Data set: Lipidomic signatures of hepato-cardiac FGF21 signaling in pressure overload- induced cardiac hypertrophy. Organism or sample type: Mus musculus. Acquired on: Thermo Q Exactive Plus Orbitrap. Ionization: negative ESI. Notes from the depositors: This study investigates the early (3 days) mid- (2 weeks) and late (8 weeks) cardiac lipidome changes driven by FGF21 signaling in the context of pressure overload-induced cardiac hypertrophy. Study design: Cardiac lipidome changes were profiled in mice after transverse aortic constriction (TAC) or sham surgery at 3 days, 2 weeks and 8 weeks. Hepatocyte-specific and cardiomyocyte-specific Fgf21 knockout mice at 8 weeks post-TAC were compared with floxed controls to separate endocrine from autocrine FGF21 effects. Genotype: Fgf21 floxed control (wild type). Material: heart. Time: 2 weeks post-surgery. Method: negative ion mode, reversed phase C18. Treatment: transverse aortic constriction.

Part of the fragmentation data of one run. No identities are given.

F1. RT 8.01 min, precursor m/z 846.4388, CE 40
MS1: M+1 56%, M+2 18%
78.9575  100
99.9243  31
115.9193  20
179.8913  37
196.8942  54
239.2382  28
502.2030  30
786.3940  18
828.4305  24
846.4401  48

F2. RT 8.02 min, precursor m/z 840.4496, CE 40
78.9575  29
99.9245  6
196.8946  8
269.2487  59
279.2340  7
281.2474  9
303.2328  100
494.3252  10
780.5565  72
840.4504  19

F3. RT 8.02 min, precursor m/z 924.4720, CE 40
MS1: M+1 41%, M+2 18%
78.9575  98
99.9243  30
115.9194  33
179.8918  28
196.8941  43
206.0235  15
269.2498  19
434.0470  17
904.4849  18
924.4711  100

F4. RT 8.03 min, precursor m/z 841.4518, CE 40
78.9575  52
115.9192  8
196.8937  18
269.2489  53
270.2522  40
303.2325  80
304.2366  59
495.3316  8
781.5590  100
841.4465  30

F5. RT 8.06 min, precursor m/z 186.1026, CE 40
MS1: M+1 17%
71.9320  3
145.0761  4
170.0710  19
173.9703  3
186.1030  100

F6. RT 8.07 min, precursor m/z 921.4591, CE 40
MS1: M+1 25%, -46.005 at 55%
78.9575  100
139.9063  9
155.9019  13
196.0370  10
462.3036  11
517.1975  12
521.2305  12
537.2247  22
565.2227  60
829.4458  19

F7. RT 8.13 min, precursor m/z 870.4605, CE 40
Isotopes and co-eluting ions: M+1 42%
78.9575  100
96.9588  19
97.9298  32
113.9251  20
177.8967  28
194.9010  50
526.2242  33
810.4228  18
852.4425  19
870.4666  44

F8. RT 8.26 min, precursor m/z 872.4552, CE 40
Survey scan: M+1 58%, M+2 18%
78.9575  100
99.9243  30
115.9194  17
179.8914  31
196.8942  45
401.2475  10
528.2191  30
812.4092  17
854.4489  19
872.4555  37

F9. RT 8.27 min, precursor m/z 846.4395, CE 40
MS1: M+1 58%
78.9576  100
99.9246  13
115.9193  15
179.8916  40
196.8946  58
239.2411  13
349.8658  11
502.2029  17
786.4052  18
846.4388  40

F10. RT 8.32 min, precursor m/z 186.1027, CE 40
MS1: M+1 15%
55.9405  2
70.0597  2
115.9191  3
116.9941  4
140.1009  2
142.8968  2
145.0759  3
166.9918  2
170.0713  21
186.1028  100

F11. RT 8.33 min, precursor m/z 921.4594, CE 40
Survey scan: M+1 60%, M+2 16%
78.9574  100
139.9067  10
170.8891  9
187.8921  11
521.2296  15
535.2074  20
537.2273  26
565.2233  67
829.4479  16
842.6039  8

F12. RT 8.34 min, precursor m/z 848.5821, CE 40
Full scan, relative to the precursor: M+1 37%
78.9575  73
115.9195  13
152.9946  11
196.8947  19
283.2434  23
297.2806  18
327.2333  100
433.2702  11
478.3299  15
788.5583  69

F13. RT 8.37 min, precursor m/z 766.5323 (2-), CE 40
140.0108  7
279.2327  27
283.2634  12
284.2671  15
301.2170  14
302.2203  18
303.2235  9
307.2639  47
330.2516  7
766.5355  100

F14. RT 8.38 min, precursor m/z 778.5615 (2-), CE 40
168.0419  4
255.2331  100
269.2482  4
303.2328  6
329.2484  24
466.3313  4
718.4156  4
718.5414  71
778.5722  34

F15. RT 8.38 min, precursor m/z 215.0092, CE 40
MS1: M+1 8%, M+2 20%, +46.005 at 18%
111.0039  2
116.9944  9
126.9982  2
128.9946  5
144.0079  11
166.9919  8
175.0003  3
194.9870  14
195.0068  7
215.0100  100

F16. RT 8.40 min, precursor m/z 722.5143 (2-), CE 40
140.0103  11
196.0375  7
239.2384  7
259.2450  5
303.2327  100
418.2740  7
436.2826  16
618.0959  3
722.5157  82
1189.6729  3

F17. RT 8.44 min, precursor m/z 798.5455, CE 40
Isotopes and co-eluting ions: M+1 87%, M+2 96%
78.9575  32
209.8473  9
254.3041  10
283.2437  29
327.2331  100
440.0182  14
488.3144  26
591.1031  11
774.8208  11
798.5502  30

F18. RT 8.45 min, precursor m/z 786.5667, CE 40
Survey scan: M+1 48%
78.9576  19
279.2327  100
283.2635  5
464.3129  6
726.5467  52

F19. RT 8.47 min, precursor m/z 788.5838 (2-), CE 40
253.2177  4
255.2332  51
279.2330  45
280.2355  7
281.2475  7
283.2417  3
327.2325  16
466.3281  3
728.5608  100

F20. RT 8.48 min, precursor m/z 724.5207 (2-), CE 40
140.0112  4
196.0373  4
303.2323  46
304.2357  65
305.2390  30
436.2833  4
437.2895  9
438.2899  13
631.2480  4
724.5218  100

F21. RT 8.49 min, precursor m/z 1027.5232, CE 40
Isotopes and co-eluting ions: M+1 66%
89.9242  28
90.9222  66
90.9319  86
91.9299  85
93.9457  18
107.9249  39
109.9406  22
149.9357  100
192.9283  20
193.9261  69

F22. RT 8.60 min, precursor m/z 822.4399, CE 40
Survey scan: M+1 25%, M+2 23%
78.9575  100
99.9243  28
115.9194  24
179.8913  29
196.8944  46
239.2377  18
502.2041  21
762.3965  17
804.4352  18
822.4385  63

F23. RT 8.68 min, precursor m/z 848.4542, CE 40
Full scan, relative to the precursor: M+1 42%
78.9575  100
99.9243  32
179.8910  17
180.8990  12
196.8940  47
239.2378  16
375.2316  12
632.5236  12
830.4527  22
848.4482  56

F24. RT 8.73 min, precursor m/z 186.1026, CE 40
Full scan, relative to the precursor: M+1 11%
99.9240  5
116.9941  5
126.8591  4
142.8967  5
158.8924  6
166.9922  6
170.0716  20
179.1133  4
186.1029  100

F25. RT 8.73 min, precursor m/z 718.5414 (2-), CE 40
255.2332  100
718.5414  32

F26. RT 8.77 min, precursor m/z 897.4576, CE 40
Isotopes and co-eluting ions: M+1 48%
78.9575  100
139.9063  8
187.8915  11
397.2244  8
493.2003  9
495.2155  9
511.2146  13
539.2091  27
805.4514  15
826.9962  8

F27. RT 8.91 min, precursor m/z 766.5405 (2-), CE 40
140.0106  8
255.2327  12
279.2324  8
281.2472  42
305.2483  77
307.2628  13
331.2633  24
527.4765  6
572.6984  6
766.5417  100

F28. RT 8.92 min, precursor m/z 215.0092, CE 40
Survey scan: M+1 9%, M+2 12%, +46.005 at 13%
111.0042  3
116.9944  6
128.9944  6
144.0078  10
147.0047  5
166.9917  10
175.0009  5
194.9870  13
195.0070  6
215.0101  100

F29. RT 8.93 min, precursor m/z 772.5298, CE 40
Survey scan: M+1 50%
59.0122  15
78.9574  70
196.0379  14
281.2278  37
283.2449  31
325.2170  35
327.2339  100
462.2990  24
464.3145  31
772.5352  66

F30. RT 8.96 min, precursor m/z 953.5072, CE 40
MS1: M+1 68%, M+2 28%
89.9237  11
90.9221  39
90.9318  74
91.9297  72
93.9455  17
107.9248  25
109.9404  21
149.9355  100
192.9279  17
193.9259  52
